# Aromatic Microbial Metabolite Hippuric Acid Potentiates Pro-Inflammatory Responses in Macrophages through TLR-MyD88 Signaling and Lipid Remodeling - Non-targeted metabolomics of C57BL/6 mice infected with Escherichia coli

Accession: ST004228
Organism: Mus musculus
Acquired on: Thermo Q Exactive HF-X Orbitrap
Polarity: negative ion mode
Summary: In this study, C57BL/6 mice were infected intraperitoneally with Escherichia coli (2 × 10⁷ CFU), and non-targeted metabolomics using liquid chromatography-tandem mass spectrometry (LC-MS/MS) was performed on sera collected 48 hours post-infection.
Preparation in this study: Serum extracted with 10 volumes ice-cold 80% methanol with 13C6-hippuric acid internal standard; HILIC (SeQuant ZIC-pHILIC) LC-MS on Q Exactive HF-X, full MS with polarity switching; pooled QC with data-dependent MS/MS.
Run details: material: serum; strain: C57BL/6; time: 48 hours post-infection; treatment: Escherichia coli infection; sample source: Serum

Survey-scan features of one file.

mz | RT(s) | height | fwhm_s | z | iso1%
85.066 | 148 | 4.7e5 | 26 | - | -
279.242 | 148 | 3.6e5 | 12 | - | -
295.265 | 148 | 3.3e5 | 13 | - | -
108.996 | 149 | 4.9e5 | 39 | - | -
255.241 | 149 | 3.5e5 | 12 | - | -
697.436 | 150 | 2.4e5 | 37 | - | -
242.221 | 150 | 2.2e5 | 26 | - | -
172.991 | 151 | 3.3e6 | 26 | - | -
269.249 | 151 | 9.7e5 | 34 | 1 | 24
313.239 | 151 | 2.8e5 | 22 | - | -
187.134 | 151 | 2.7e5 | 39 | - | -
559.335 | 151 | 2.6e5 | 19 | - | -
141.011 | 151 | 2.4e5 | 20 | - | -
309.280 | 152 | 8.3e5 | 30 | - | -
190.054 | 152 | 5.3e5 | 9 | - | -
331.265 | 152 | 4.1e5 | 24 | - | -
275.202 | 152 | 4.1e5 | 30 | - | -
297.047 | 152 | 2.9e5 | 31 | - | -
172.143 | 152 | 2.7e5 | 48 | - | -
540.332 | 152 | 2.6e5 | 15 | - | -
115.040 | 154 | 3.0e6 | 39 | - | -
103.040 | 154 | 2.4e6 | 6 | - | -
241.218 | 154 | 1.3e6 | 31 | - | -
180.019 | 154 | 9.5e5 | 54 | - | -
277.181 | 154 | 5.8e5 | 31 | - | -
302.221 | 154 | 4.0e5 | 32 | - | -
91.022 | 155 | 3.9e6 | 36 | - | -
284.268 | 155 | 2.3e6 | 32 | - | -
267.233 | 155 | 1.2e6 | 28 | 1 | 22
278.221 | 155 | 1.1e6 | 28 | - | -
304.237 | 155 | 7.4e5 | 37 | - | -
347.211 | 155 | 4.9e5 | 17 | - | -
213.150 | 155 | 4.3e5 | 29 | - | -
374.245 | 155 | 4.1e5 | 30 | - | -
437.259 | 155 | 3.7e5 | 24 | - | -
177.092 | 155 | 2.3e5 | 11 | - | -
225.186 | 156 | 2.1e6 | 32 | 1 | 17
257.240 | 156 | 7.0e5 | 32 | - | -
239.166 | 156 | 6.9e5 | 26 | - | -
249.186 | 156 | 6.3e5 | 25 | - | -
196.025 | 156 | 5.4e5 | 30 | - | -
93.001 | 156 | 4.9e5 | 34 | - | -
125.001 | 156 | 4.6e5 | 30 | - | -
213.186 | 156 | 4.4e5 | 34 | - | -
135.971 | 156 | 4.2e5 | 32 | - | -
469.253 | 156 | 4.0e5 | 45 | - | -
489.282 | 156 | 3.9e5 | 28 | - | -
514.285 | 156 | 3.8e5 | 18 | - | -
127.076 | 156 | 3.8e5 | 17 | - | -
215.165 | 156 | 2.9e5 | 15 | - | -
521.345 | 156 | 2.5e5 | 26 | - | -
187.061 | 156 | 2.5e5 | 13 | - | -
267.197 | 156 | 2.3e5 | 37 | - | -
307.167 | 156 | 2.1e5 | 22 | - | -
464.279 | 157 | 3.0e6 | 45 | 1 | 26
87.045 | 157 | 2.2e6 | 18 | - | -
163.113 | 157 | 1.3e6 | 80 | - | -
152.996 | 157 | 1.1e6 | 17 | - | -
251.202 | 157 | 9.9e5 | 31 | 1 | 17
311.169 | 157 | 7.6e5 | 43 | - | -
255.225 | 157 | 6.4e5 | 34 | - | -
190.054 | 157 | 6.1e5 | 9 | - | -
411.243 | 157 | 5.7e5 | 30 | - | -
320.231 | 157 | 5.5e5 | 29 | - | -
271.228 | 157 | 4.9e5 | 32 | - | -
501.283 | 157 | 4.7e5 | 22 | - | -
365.234 | 157 | 3.4e5 | 35 | - | -
481.314 | 157 | 2.8e5 | 18 | - | -
423.252 | 157 | 2.8e5 | 30 | - | -
285.207 | 157 | 2.7e5 | 32 | - | -
526.285 | 157 | 2.7e5 | 10 | - | -
139.085 | 157 | 2.5e5 | 32 | - | -
239.202 | 157 | 2.3e5 | 24 | - | -
102.310 | 157 | 2.2e5 | 49 | - | -
101.024 | 158 | 4.3e6 | 8 | - | -
192.067 | 158 | 3.6e6 | 12 | 1 | 10
121.029 | 158 | 3.2e6 | 16 | - | -
143.108 | 158 | 2.7e6 | 67 | - | -
156.067 | 158 | 1.1e6 | 10 | - | -
223.171 | 158 | 9.9e5 | 30 | - | -
128.084 | 158 | 7.5e5 | 9 | - | -
566.326 | 158 | 7.4e5 | 40 | 1 | 41
159.103 | 158 | 5.5e5 | 17 | - | -
478.295 | 158 | 4.8e5 | 28 | - | -
221.155 | 158 | 3.2e5 | 30 | - | -
211.171 | 158 | 2.7e5 | 29 | - | -
293.176 | 158 | 2.6e5 | 19 | - | -
311.223 | 158 | 2.5e5 | 25 | - | -
209.119 | 158 | 2.3e5 | 11 | - | -
116.080 | 158 | 2.1e5 | 22 | - | -
265.218 | 158 | 2.1e5 | 24 | - | -
144.067 | 159 | 3.4e6 | 9 | - | -
140.081 | 159 | 3.1e6 | 4 | - | -
481.237 | 159 | 1.7e6 | 41 | 1 | 30
117.071 | 159 | 5.8e5 | 25 | - | -
151.040 | 159 | 4.9e5 | 22 | - | -
295.228 | 159 | 4.4e5 | 31 | - | -
127.040 | 159 | 3.8e5 | 13 | - | -
141.092 | 159 | 3.7e5 | 32 | - | -
363.218 | 159 | 3.2e5 | 20 | - | -
508.260 | 159 | 3.0e5 | 40 | - | -
451.247 | 159 | 2.6e5 | 36 | - | -
148.040 | 159 | 2.3e5 | 7 | - | -
237.125 | 160 | 4.5e6 | 31 | 1 | 13
459.252 | 160 | 3.4e6 | 48 | 1 | 39
518.326 | 160 | 2.5e6 | 49 | 1 | 33
452.279 | 160 | 2.1e6 | 30 | 1 | 21
457.237 | 160 | 2.0e6 | 31 | 1 | 29
158.082 | 160 | 1.8e6 | 26 | - | -
583.346 | 160 | 1.7e6 | 35 | - | -
468.250 | 160 | 1.7e6 | 34 | - | -
495.329 | 160 | 1.6e6 | 32 | - | -
476.279 | 160 | 1.4e6 | 37 | - | -
629.331 | 160 | 1.3e6 | 29 | 1 | 18
461.269 | 160 | 1.2e6 | 39 | 1 | 23
480.310 | 160 | 8.9e5 | 45 | - | -
554.311 | 160 | 8.1e5 | 27 | 1 | 31
586.364 | 160 | 7.2e5 | 53 | - | -
325.185 | 160 | 7.0e5 | 24 | - | -
145.050 | 160 | 7.0e5 | 8 | - | -
407.221 | 160 | 6.5e5 | 26 | 1 | 26
257.176 | 160 | 6.4e5 | 12 | - | -
496.282 | 160 | 6.0e5 | 32 | - | -
135.045 | 160 | 5.8e5 | 24 | - | -
523.361 | 160 | 5.8e5 | 22 | - | -
130.944 | 160 | 4.9e5 | 9 | - | -
391.286 | 160 | 4.4e5 | 24 | - | -
619.290 | 160 | 4.0e5 | 28 | - | -
498.263 | 160 | 3.8e5 | 12 | - | -
543.330 | 160 | 3.8e5 | 17 | - | -
330.252 | 160 | 3.5e5 | 28 | - | -
603.315 | 160 | 3.2e5 | 20 | - | -
571.346 | 160 | 3.2e5 | 18 | - | -
171.066 | 160 | 3.1e5 | 13 | - | -
578.311 | 160 | 3.1e5 | 39 | - | -
139.083 | 160 | 3.1e5 | 45 | - | -
494.266 | 160 | 2.9e5 | 38 | - | -
339.200 | 160 | 2.9e5 | 46 | - | -
115.004 | 160 | 2.6e5 | 17 | - | -
306.252 | 160 | 2.5e5 | 16 | - | -
185.118 | 160 | 2.5e5 | 46 | - | -
125.055 | 161 | 2.1e6 | 7 | - | -
78.959 | 161 | 1.5e6 | 36 | - | -
488.279 | 161 | 1.2e6 | 48 | - | -
154.087 | 161 | 7.9e5 | 41 | - | -
335.223 | 161 | 7.7e5 | 11 | - | -
483.252 | 161 | 7.3e5 | 19 | - | -
419.257 | 161 | 6.5e5 | 27 | - | -
171.103 | 161 | 5.3e5 | 52 | - | -
127.050 | 161 | 5.2e5 | 6 | - | -
157.087 | 161 | 4.8e5 | 20 | - | -
248.080 | 161 | 3.9e5 | 26 | - | -
493.314 | 161 | 3.7e5 | 37 | - | -
273.092 | 161 | 3.4e5 | 10 | - | -
492.250 | 161 | 3.3e5 | 24 | - | -
439.274 | 161 | 3.2e5 | 10 | - | -
309.171 | 161 | 3.2e5 | 7 | - | -
146.908 | 161 | 2.9e5 | 8 | - | -
68.996 | 161 | 2.8e5 | 25 | - | -
310.284 | 161 | 2.6e5 | 29 | - | -
151.017 | 161 | 2.4e5 | 25 | - | -
137.001 | 161 | 2.1e5 | 22 | - | -
145.070 | 162 | 4.3e6 | 4 | - | -
249.088 | 162 | 3.3e6 | 4 | - | -
201.113 | 162 | 2.3e6 | 6 | - | -
131.071 | 162 | 2.3e6 | 26 | - | -
177.023 | 162 | 1.8e6 | 4 | - | -
178.051 | 162 | 1.6e6 | 4 | - | -
127.076 | 162 | 1.5e6 | 3 | - | -
147.066 | 162 | 1.4e6 | 4 | - | -
71.050 | 162 | 9.7e5 | 3 | - | -
74.025 | 162 | 9.6e5 | 4 | - | -
130.066 | 162 | 9.5e5 | 6 | - | -
255.160 | 162 | 9.3e5 | 4 | - | -
227.140 | 162 | 8.7e5 | 6 | - | -
534.282 | 162 | 7.7e5 | 7 | 2 | 58
143.035 | 162 | 7.6e5 | 6 | - | -
185.068 | 162 | 7.1e5 | 4 | - | -
75.014 | 162 | 6.6e5 | 7 | - | -
213.016 | 162 | 5.7e5 | 49 | - | -
169.123 | 162 | 4.9e5 | 19 | - | -
197.155 | 162 | 4.6e5 | 35 | - | -
113.024 | 162 | 4.1e5 | 8 | - | -
214.109 | 162 | 4.1e5 | 10 | - | -
99.009 | 162 | 4.1e5 | 4 | - | -
152.035 | 162 | 3.9e5 | 119 | - | -
215.093 | 162 | 3.8e5 | 12 | - | -
165.056 | 162 | 3.6e5 | 34 | - | -
139.078 | 162 | 3.5e5 | 9 | - | -
157.051 | 162 | 3.3e5 | 9 | - | -
105.056 | 162 | 2.6e5 | 35 | - | -
170.082 | 162 | 2.6e5 | 25 | - | -
173.082 | 162 | 2.4e5 | 8 | - | -
238.109 | 162 | 2.2e5 | 31 | - | -
199.098 | 162 | 2.1e5 | 31 | - | -
443.156 | 164 | 4.4e6 | 4 | 1 | 17
85.030 | 164 | 4.0e6 | 6 | - | -
393.265 | 164 | 2.7e6 | 4 | 1 | 21
167.071 | 164 | 1.7e6 | 4 | - | -
277.112 | 164 | 1.7e6 | 3 | - | -
263.114 | 164 | 1.4e6 | 4 | - | -
126.069 | 164 | 1.3e6 | 4 | - | -
253.145 | 164 | 1.3e6 | 4 | - | -
349.202 | 164 | 1.3e6 | 4 | - | -
121.076 | 164 | 1.2e6 | 3 | - | -
194.049 | 164 | 1.1e6 | 7 | - | -
103.031 | 164 | 1.0e6 | 3 | - | -
188.093 | 164 | 9.9e5 | 7 | - | -
243.160 | 164 | 9.8e5 | 3 | - | -
414.236 | 164 | 9.6e5 | 4 | - | -
205.036 | 164 | 8.9e5 | 4 | - | -
156.046 | 164 | 7.3e5 | 4 | - | -
174.056 | 164 | 7.0e5 | 4 | - | -
180.034 | 164 | 6.6e5 | 6 | - | -
272.169 | 164 | 5.5e5 | 4 | - | -
291.125 | 164 | 5.3e5 | 9 | - | -
213.125 | 164 | 4.9e5 | 6 | - | -
113.061 | 164 | 4.2e5 | 11 | - | -
200.174 | 164 | 3.9e5 | 25 | - | -
111.020 | 164 | 3.8e5 | 8 | - | -
381.229 | 164 | 3.8e5 | 6 | - | -
530.280 | 164 | 3.7e5 | 4 | - | -
201.077 | 164 | 3.1e5 | 16 | - | -
187.109 | 164 | 3.0e5 | 7 | - | -
137.023 | 164 | 2.7e5 | 74 | - | -
540.311 | 164 | 2.4e5 | 54 | - | -
226.109 | 164 | 2.1e5 | 8 | - | -
188.072 | 165 | 4.2e6 | 4 | - | -
267.124 | 165 | 2.1e6 | 4 | - | -
241.093 | 165 | 1.9e6 | 4 | - | -
345.138 | 165 | 1.0e6 | 4 | - | -
686.369 | 165 | 9.4e5 | 3 | - | -
351.218 | 165 | 6.8e5 | 7 | - | -
223.076 | 165 | 6.0e5 | 4 | - | -
275.104 | 165 | 5.7e5 | 4 | - | -
426.162 | 165 | 4.3e5 | 4 | - | -
223.134 | 165 | 4.3e5 | 4 | - | -
144.111 | 165 | 3.7e5 | 20 | - | -
175.098 | 165 | 3.6e5 | 3 | - | -
217.119 | 165 | 3.5e5 | 4 | - | -
166.051 | 165 | 3.1e5 | 81 | - | -
241.083 | 166 | 3.6e6 | 6 | 1 | 6
160.070 | 166 | 3.6e6 | 6 | 2 | 13
321.148 | 166 | 2.2e6 | 6 | 1 | 17
175.073 | 166 | 1.7e6 | 6 | - | -
229.120 | 166 | 4.5e5 | 4 | - | -
79.957 | 166 | 3.5e5 | 6 | - | -
297.153 | 166 | 2.8e5 | 29 | - | -
210.044 | 167 | 2.6e6 | 6 | - | -
304.079 | 167 | 5.6e5 | 7 | - | -
277.060 | 167 | 4.0e5 | 6 | - | -
237.114 | 167 | 3.7e5 | 4 | - | -
454.094 | 167 | 3.0e5 | 4 | - | -
496.332 | 167 | 2.9e5 | 36 | - | -
251.104 | 167 | 2.6e5 | 8 | - | -
138.056 | 167 | 2.2e5 | 8 | - | -
113.036 | 168 | 3.8e6 | 7 | - | -
151.051 | 168 | 1.4e6 | 7 | - | -
528.280 | 168 | 1.3e6 | 10 | 1 | 30
736.392 | 168 | 6.1e5 | 15 | 2 | 97
142.100 | 168 | 4.3e5 | 19 | - | -
213.002 | 168 | 3.1e5 | 8 | - | -
214.085 | 168 | 2.8e5 | 9 | - | -
183.068 | 169 | 4.4e5 | 4 | - | -
404.193 | 169 | 3.1e5 | 8 | - | -
124.007 | 169 | 2.7e5 | 11 | - | -
172.062 | 169 | 2.5e5 | 11 | - | -
87.002 | 169 | 2.4e5 | 7 | - | -
431.220 | 169 | 2.4e5 | 17 | - | -
103.004 | 170 | 4.6e5 | 7 | - | -
80.965 | 170 | 2.4e5 | 60 | - | -
208.029 | 171 | 2.0e6 | 10 | 1 | 8
204.066 | 171 | 1.1e6 | 7 | - | -
167.046 | 171 | 4.1e5 | 13 | - | -
110.976 | 171 | 2.9e5 | 12 | - | -
335.135 | 171 | 2.6e5 | 13 | - | -
559.335 | 171 | 2.2e5 | 12 | - | -
246.154 | 171 | 2.2e5 | 7 | - | -
179.012 | 173 | 2.4e5 | 30 | - | -
215.073 | 174 | 1.2e6 | 8 | - | -
75.014 | 174 | 6.0e5 | 9 | - | -
114.069 | 174 | 4.2e5 | 8 | - | -
90.019 | 174 | 3.6e5 | 11 | - | -
183.068 | 174 | 3.4e5 | 6 | - | -
101.024 | 175 | 4.7e6 | 4 | - | -
381.178 | 175 | 5.2e5 | 11 | - | -
143.071 | 175 | 3.8e5 | 54 | - | -
154.037 | 175 | 3.1e5 | 27 | - | -
134.047 | 176 | 6.7e5 | 9 | - | -
229.145 | 176 | 4.3e5 | 12 | - | -
174.077 | 176 | 2.6e5 | 12 | - | -
186.056 | 177 | 4.2e5 | 9 | - | -
231.078 | 177 | 4.0e5 | 9 | - | -
103.999 | 177 | 2.7e5 | 36 | - | -
86.025 | 177 | 2.6e5 | 10 | - | -
124.053 | 177 | 2.3e5 | 9 | - | -
131.071 | 178 | 1.8e6 | 17 | - | -
376.226 | 178 | 6.9e5 | 19 | 1 | 19
158.061 | 178 | 5.5e5 | 9 | - | -
786.916 | 178 | 4.0e5 | 15 | 2 | 110
183.068 | 178 | 3.2e5 | 16 | - | -
277.120 | 178 | 3.0e5 | 28 | - | -
158.127 | 178 | 2.3e5 | 39 | - | -
204.061 | 178 | 2.1e5 | 6 | - | -
381.680 | 178 | 2.1e5 | 11 | - | -
87.011 | 179 | 2.2e5 | 10 | - | -
125.036 | 180 | 3.7e6 | 11 | - | -
91.022 | 180 | 2.7e6 | 34 | - | -
73.030 | 182 | 1.8e6 | 20 | - | -
380.258 | 182 | 9.2e5 | 30 | - | -
179.035 | 183 | 1.6e6 | 6 | - | -
215.104 | 183 | 4.2e5 | 12 | - | -
212.003 | 184 | 3.1e6 | 19 | - | -
138.020 | 185 | 2.8e6 | 68 | - | -
180.034 | 185 | 5.8e5 | 18 | - | -
126.061 | 186 | 2.4e6 | 7 | - | -
381.261 | 186 | 2.6e5 | 16 | - | -
179.035 | 187 | 4.1e6 | 13 | - | -
169.000 | 187 | 3.1e5 | 9 | - | -
188.093 | 188 | 8.5e5 | 19 | - | -
293.078 | 188 | 4.4e5 | 13 | - | -
170.997 | 188 | 4.3e5 | 43 | - | -
99.009 | 188 | 2.3e5 | 24 | - | -
129.019 | 189 | 2.6e6 | 24 | 1 | 7
125.036 | 189 | 2.0e6 | 25 | - | -
232.119 | 189 | 2.1e5 | 15 | - | -
121.029 | 190 | 1.9e6 | 27 | - | -
180.038 | 190 | 3.7e5 | 15 | - | -
126.061 | 192 | 1.9e6 | 24 | - | -
75.014 | 192 | 2.6e5 | 12 | - | -
130.051 | 193 | 2.2e6 | 21 | 1 | 4
147.066 | 193 | 8.5e5 | 24 | - | -
107.050 | 193 | 6.9e5 | 17 | - | -
138.020 | 194 | 2.5e6 | 26 | - | -
263.044 | 194 | 3.1e5 | 12 | - | -
115.004 | 194 | 2.1e5 | 24 | - | -
227.068 | 195 | 1.2e6 | 11 | - | -
290.063 | 195 | 4.1e5 | 17 | - | -
103.031 | 196 | 1.2e6 | 3 | - | -
222.077 | 196 | 4.7e5 | 21 | - | -
113.024 | 196 | 3.7e5 | 12 | - | -
183.068 | 196 | 3.0e5 | 12 | - | -
88.040 | 197 | 6.8e5 | 28 | - | -
446.179 | 197 | 4.5e5 | 13 | - | -
322.077 | 197 | 3.7e5 | 19 | - | -
75.003 | 197 | 2.3e5 | 16 | - | -
103.032 | 198 | 2.0e6 | 3 | - | -
146.082 | 198 | 7.0e5 | 16 | - | -
95.980 | 198 | 6.8e5 | 135 | - | -
103.055 | 198 | 2.8e5 | 11 | - | -
218.097 | 198 | 2.7e5 | 8 | - | -
106.047 | 198 | 2.3e5 | 7 | - | -
394.093 | 199 | 7.1e5 | 10 | - | -
437.215 | 199 | 3.8e5 | 16 | - | -
221.075 | 199 | 3.6e5 | 13 | - | -
214.077 | 201 | 3.6e6 | 12 | 1 | 9
75.010 | 201 | 6.3e5 | 7 | - | -
385.129 | 201 | 4.9e5 | 13 | - | -
244.100 | 201 | 4.5e5 | 7 | - | -
117.019 | 201 | 2.8e5 | 12 | - | -
122.976 | 201 | 2.5e5 | 20 | - | -
112.017 | 201 | 2.4e5 | 12 | - | -
330.137 | 202 | 4.3e5 | 12 | - | -
100.986 | 202 | 2.3e5 | 28 | - | -
103.059 | 204 | 8.9e5 | 13 | - | -
201.065 | 204 | 5.4e5 | 4 | - | -
316.121 | 205 | 7.9e5 | 20 | - | -
172.143 | 205 | 2.4e5 | 12 | - | -
103.345 | 206 | 9.5e5 | 9 | - | -
102.736 | 206 | 9.2e5 | 6 | - | -
221.030 | 206 | 2.5e5 | 17 | - | -
210.044 | 207 | 6.4e5 | 25 | - | -
103.034 | 208 | 1.6e6 | 24 | - | -
115.021 | 208 | 1.2e6 | 18 | - | -
103.052 | 208 | 6.7e5 | 15 | - | -
207.088 | 210 | 5.2e5 | 15 | - | -
103.095 | 210 | 5.0e5 | 9 | - | -
103.049 | 211 | 2.4e6 | 8 | - | -
103.033 | 211 | 1.2e6 | 19 | - | -
281.099 | 211 | 7.8e5 | 13 | - | -
103.028 | 211 | 6.6e5 | 10 | - | -
103.056 | 211 | 5.8e5 | 16 | - | -
87.009 | 211 | 3.3e5 | 8 | - | -
173.046 | 211 | 2.8e5 | 8 | - | -
114.024 | 212 | 4.1e5 | 9 | - | -
193.072 | 213 | 1.1e6 | 21 | - | -
261.044 | 213 | 1.1e6 | 15 | - | -
103.042 | 215 | 2.8e6 | 18 | - | -
89.009 | 215 | 2.3e6 | 6 | - | -
89.037 | 216 | 1.8e6 | 9 | - | -
89.039 | 217 | 2.2e6 | 12 | - | -
89.069 | 217 | 1.3e6 | 20 | - | -
103.047 | 217 | 1.3e6 | 15 | - | -
103.044 | 217 | 1.2e6 | 17 | - | -
103.049 | 218 | 1.9e6 | 8 | - | -
126.905 | 220 | 2.6e6 | 12 | - | -
142.051 | 222 | 9.6e5 | 24 | - | -
189.046 | 222 | 9.0e5 | 20 | - | -
88.012 | 222 | 4.3e5 | 12 | - | -
283.083 | 223 | 4.5e5 | 43 | - | -
